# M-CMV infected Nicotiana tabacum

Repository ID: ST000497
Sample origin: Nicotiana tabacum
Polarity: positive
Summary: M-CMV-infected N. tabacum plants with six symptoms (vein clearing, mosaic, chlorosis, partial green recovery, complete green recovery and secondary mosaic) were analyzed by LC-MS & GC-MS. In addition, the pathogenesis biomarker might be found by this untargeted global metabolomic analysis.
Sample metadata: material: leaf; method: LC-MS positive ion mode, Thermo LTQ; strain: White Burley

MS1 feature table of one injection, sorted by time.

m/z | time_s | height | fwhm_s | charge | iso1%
577.6 | 325 | 2.0e5 | 2 | - | -
324.0 | 325 | 3.4e6 | 2 | 1 | 21
306.1 | 325 | 5.0e5 | 2 | 1 | 24
628.8 | 325 | 1.1e5 | 2 | - | -
304.1 | 326 | 1.2e6 | 2 | 1 | 21
309.3 | 326 | 1.6e5 | 2 | - | -
537.5 | 327 | 2.8e5 | 1 | 1 | 31
932.4 | 327 | 2.6e5 | 6 | 1 | 44
532.3 | 327 | 2.1e5 | 2 | 1 | 33
937.8 | 327 | 9.3e5 | 3 | 1 | 47
268.2 | 328 | 1.2e5 | 1 | 1 | 25
701.6 | 328 | 2.2e5 | 2 | - | -
696.3 | 328 | 1.2e5 | 1 | 1 | 27
879.9 | 328 | 7.9e4 | 9 | - | -
316.2 | 329 | 1.1e5 | 5 | 1 | 30
289.2 | 329 | 2.2e6 | 2 | 1 | 24
635.2 | 329 | 1.6e6 | 2 | 1 | 38
306.1 | 329 | 1.5e6 | 2 | 1 | 19
271.3 | 329 | 9.7e5 | 2 | 1 | 19
329.4 | 329 | 9.2e5 | 2 | 1 | 24
559.6 | 329 | 2.9e5 | 1 | - | -
576.6 | 329 | 1.2e5 | 3 | - | -
325.1 | 329 | 8.4e4 | 2 | - | -
577.2 | 329 | 1.5e5 | 2 | 1 | 58
303.3 | 329 | 1.2e5 | 2 | - | -
799.8 | 331 | 3.7e5 | 2 | 1 | 45
794.4 | 331 | 2.7e5 | 3 | 1 | 47
318.3 | 331 | 9.8e4 | 5 | - | -
379.2 | 331 | 2.9e5 | 1 | 1 | 27
677.7 | 331 | 9.0e4 | 2 | 1 | 46
324.2 | 332 | 3.2e5 | 3 | 1 | 27
370.3 | 332 | 8.3e4 | 2 | - | -
764.4 | 333 | 1.3e6 | 3 | 1 | 46
769.8 | 334 | 1.3e6 | 3 | 1 | 43
763.8 | 334 | 2.8e5 | 3 | - | -
885.7 | 335 | 6.7e5 | 9 | 1 | 64
320.2 | 335 | 1.6e5 | 2 | - | -
325.4 | 335 | 1.3e5 | 2 | 1 | 26
332.3 | 337 | 1.2e5 | 2 | 1 | 33
907.7 | 337 | 2.7e5 | 5 | 1 | 71
